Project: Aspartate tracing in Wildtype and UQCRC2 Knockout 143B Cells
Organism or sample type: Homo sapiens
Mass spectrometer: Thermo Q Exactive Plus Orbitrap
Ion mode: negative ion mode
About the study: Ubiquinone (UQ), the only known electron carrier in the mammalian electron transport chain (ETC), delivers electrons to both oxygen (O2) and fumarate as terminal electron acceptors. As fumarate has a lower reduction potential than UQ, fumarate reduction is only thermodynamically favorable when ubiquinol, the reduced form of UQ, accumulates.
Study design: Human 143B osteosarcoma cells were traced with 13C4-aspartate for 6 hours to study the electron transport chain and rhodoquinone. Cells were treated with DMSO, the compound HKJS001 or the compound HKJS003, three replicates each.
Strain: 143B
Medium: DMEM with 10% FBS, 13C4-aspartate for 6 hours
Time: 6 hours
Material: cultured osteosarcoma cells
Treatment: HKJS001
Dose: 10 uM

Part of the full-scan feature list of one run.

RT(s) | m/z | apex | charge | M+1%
701 | 91.930 | 2.5e4 | - | -
702 | 422.087 | 9.7e4 | 1 | 17
702 | 157.115 | 6.5e4 | - | -
702 | 252.924 | 3.9e4 | - | -
702 | 195.138 | 3.2e4 | - | -
704 | 99.007 | 4.7e4 | - | -
704 | 154.997 | 3.3e4 | - | -
704 | 214.188 | 3.0e4 | - | -
705 | 328.058 | 5.0e4 | - | -
705 | 151.075 | 3.6e4 | - | -
705 | 76.990 | 2.8e4 | - | -
705 | 118.021 | 2.4e4 | - | -
707 | 157.115 | 5.6e4 | - | -
707 | 214.926 | 2.8e4 | - | -
708 | 122.035 | 8.3e4 | - | -
708 | 92.024 | 8.2e4 | - | -
708 | 148.050 | 7.9e4 | - | -
708 | 161.008 | 6.7e4 | - | -
708 | 81.044 | 3.8e4 | - | -
708 | 132.899 | 2.9e4 | - | -
708 | 187.061 | 2.9e4 | - | -
708 | 157.131 | 2.9e4 | - | -
708 | 149.059 | 2.4e4 | - | -
709 | 109.028 | 3.0e4 | - | -
709 | 181.086 | 2.8e4 | - | -
709 | 137.949 | 2.6e4 | - | -
709 | 156.138 | 2.4e4 | - | -
711 | 157.115 | 6.8e4 | - | -
711 | 138.946 | 2.7e4 | - | -
711 | 283.247 | 2.6e4 | - | -
712 | 121.051 | 4.9e4 | - | -
712 | 194.939 | 4.3e4 | - | -
712 | 108.020 | 2.9e4 | - | -
712 | 75.993 | 2.9e4 | - | -
712 | 130.058 | 2.6e4 | - | -
712 | 152.070 | 2.5e4 | - | -
712 | 215.164 | 2.3e4 | - | -
714 | 157.129 | 5.9e4 | - | -
714 | 158.943 | 4.4e4 | - | -
714 | 126.091 | 2.4e4 | - | -
